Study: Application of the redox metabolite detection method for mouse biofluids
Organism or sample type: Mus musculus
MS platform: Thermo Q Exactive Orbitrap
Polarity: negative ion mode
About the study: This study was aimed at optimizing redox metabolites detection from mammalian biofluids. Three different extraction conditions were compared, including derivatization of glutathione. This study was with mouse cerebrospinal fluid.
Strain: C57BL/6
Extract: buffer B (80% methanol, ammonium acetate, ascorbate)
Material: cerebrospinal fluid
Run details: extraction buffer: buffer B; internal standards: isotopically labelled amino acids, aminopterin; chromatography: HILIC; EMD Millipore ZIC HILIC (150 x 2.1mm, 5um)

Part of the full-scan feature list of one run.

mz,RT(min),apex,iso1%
135.971,16.75,3.9e5,-
94.981,16.80,1.8e6,-
115.077,16.80,2.9e5,-
157.124,16.82,5.2e5,-
121.030,16.82,2.3e5,-
135.030,16.85,3.7e5,-
110.025,16.85,1.9e5,7
147.030,16.85,1.7e5,-
395.970,16.85,1.6e5,12
91.022,16.87,7.2e5,-
89.025,16.87,3.0e5,-
143.108,16.90,4.6e5,-
115.077,16.92,2.8e5,-
135.971,16.97,3.9e5,-
94.981,17.00,1.8e6,-
91.022,17.00,7.3e5,-
94.993,17.00,3.0e5,-
121.030,17.02,2.6e5,-
143.108,17.05,4.8e5,-
135.971,17.08,3.9e5,-
94.993,17.08,2.8e5,-
100.986,17.15,2.2e5,-
394.966,17.18,2.8e6,15
135.971,17.18,7.1e5,-
135.030,17.18,3.8e5,5
306.986,17.18,2.2e5,14
172.958,17.20,4.9e5,-
100.986,17.23,2.0e5,-
94.981,17.33,1.7e6,-
135.030,17.38,3.6e5,-
121.030,17.43,2.4e5,-
91.022,17.50,7.5e5,3
94.981,17.58,1.6e6,-
91.022,17.58,7.6e5,-
135.030,17.58,3.2e5,-
89.024,17.60,3.4e5,-
94.993,17.60,3.0e5,-
121.030,17.63,2.5e5,-
250.948,17.63,1.9e5,-
135.971,17.70,3.3e5,-
395.969,17.70,1.8e5,10
94.993,17.78,3.4e5,-
89.025,17.78,3.0e5,-
143.108,17.80,4.8e5,-
135.030,17.80,3.6e5,-
110.025,17.80,1.9e5,-
128.035,17.80,1.7e5,-
135.971,17.83,3.8e5,-
328.926,17.83,1.9e5,-
91.022,17.90,7.3e5,-
94.981,17.96,1.6e6,-
76.970,17.96,1.6e5,-
94.993,17.98,3.1e5,-
90.972,17.98,1.9e5,-
115.077,18.03,3.1e5,-
89.025,18.03,3.0e5,-
91.022,18.06,7.2e5,-
394.967,18.08,7.5e5,15
128.036,18.08,1.7e5,-
110.025,18.11,1.9e5,-
135.971,18.16,3.7e5,-
100.986,18.16,1.8e5,-
156.943,18.23,1.8e5,-
91.022,18.26,7.2e5,-
394.966,18.28,2.9e6,15
89.025,18.28,3.1e5,-
306.986,18.28,2.1e5,-
100.986,18.28,2.0e5,-
135.030,18.31,3.4e5,-
94.993,18.33,3.6e5,-
121.030,18.38,2.6e5,-
394.966,18.40,1.0e6,18
394.966,18.51,1.4e6,16
91.022,18.53,7.1e5,-
89.025,18.58,2.6e5,-
90.971,18.58,1.8e5,-
394.966,18.60,1.5e6,15
135.971,18.61,3.2e5,-
135.030,18.63,3.1e5,-
94.993,18.66,3.7e5,-
394.966,18.71,5.3e6,15
306.986,18.71,3.8e5,-
416.948,18.71,2.1e5,15
257.982,18.71,1.9e5,-
91.022,18.76,7.1e5,-
115.077,18.76,2.6e5,-
94.993,18.81,3.6e5,-
89.025,18.81,3.1e5,-
394.966,18.83,9.0e5,16
135.971,18.86,2.8e5,-
394.966,18.94,2.7e6,16
306.986,18.94,2.2e5,-
91.022,18.99,7.2e5,-
143.108,18.99,4.4e5,-
100.986,19.01,3.1e5,-
394.966,19.06,3.0e6,15
89.024,19.06,2.8e5,5
121.030,19.06,2.6e5,-
306.986,19.06,2.5e5,12
122.968,19.16,4.4e5,-
121.030,19.21,2.4e5,-
394.965,19.31,7.8e5,16
94.981,19.31,1.5e6,-
89.024,19.31,3.0e5,-
121.029,19.34,2.5e5,-
110.025,19.34,2.0e5,-
91.022,19.36,8.0e5,-
394.965,19.41,2.6e6,15
306.985,19.41,2.6e5,-
416.947,19.41,2.3e5,-
100.986,19.41,3.6e6,-
897.709,19.44,1.9e5,-
143.108,19.49,5.5e5,-
115.076,19.49,2.9e5,-
100.986,19.51,4.5e6,-
844.728,19.51,2.3e5,-
394.966,19.51,1.8e5,-
144.975,19.59,4.1e5,-
367.883,19.61,9.7e5,-
347.886,19.61,9.5e5,-
612.799,19.61,8.3e5,-
546.825,19.61,4.6e5,-
665.781,19.61,3.6e5,-
738.761,19.61,3.0e5,-
877.713,19.64,1.9e5,-
312.915,19.66,8.7e5,-
228.932,19.69,5.3e6,2
100.986,19.69,4.7e6,1
162.960,19.69,4.4e6,1
188.940,19.69,4.0e6,2
122.968,19.69,4.0e6,1
140.978,19.69,3.3e6,-
206.950,19.69,2.5e6,3
94.981,19.69,1.4e6,-
184.968,19.69,1.3e6,3
824.730,19.69,7.3e5,-
559.816,19.69,2.8e5,-
334.897,19.71,2.3e6,-
294.904,19.72,2.0e6,-
440.861,19.72,1.0e6,-
506.833,19.72,6.3e5,-
166.958,19.72,6.1e5,-
268.924,19.72,5.6e5,-
718.765,19.72,5.1e5,13
144.976,19.72,3.9e5,-
685.779,19.72,3.0e5,-
771.748,19.72,3.0e5,14
791.744,19.72,2.6e5,-
930.694,19.74,4.4e5,13
632.795,19.74,3.2e5,-
121.030,19.74,2.7e5,-
400.869,19.77,2.6e6,-
96.988,19.77,2.6e5,-
94.993,19.79,2.5e5,-
394.966,19.79,1.8e5,-
91.022,19.97,7.9e5,-
394.966,19.99,3.0e5,20
94.993,19.99,2.9e5,-
115.077,20.02,2.7e5,-
94.993,20.19,3.8e5,-
310.878,20.19,2.2e5,-
416.843,20.21,2.4e5,7
394.966,20.22,6.1e5,16
350.871,20.22,2.4e5,-
116.960,20.24,2.9e5,-
244.906,20.27,2.8e5,-
94.981,20.29,1.4e6,-
394.966,20.34,1.4e6,16
94.993,20.39,3.6e5,-
116.960,20.42,5.8e5,-
89.025,20.47,3.0e5,-
260.880,20.47,1.9e5,-
394.966,20.49,5.8e5,15
135.971,20.52,2.4e5,-
220.887,20.57,3.2e5,-
91.022,20.62,7.1e5,-
94.993,20.62,3.6e5,-
89.025,20.65,2.8e5,-
394.966,20.70,1.8e6,17
94.993,20.72,3.9e5,-
115.077,20.77,2.2e5,-
91.022,20.80,6.5e5,-
394.966,20.82,2.0e6,14
306.986,20.82,1.7e5,-
115.077,20.87,2.6e5,-
94.993,20.90,3.8e5,-
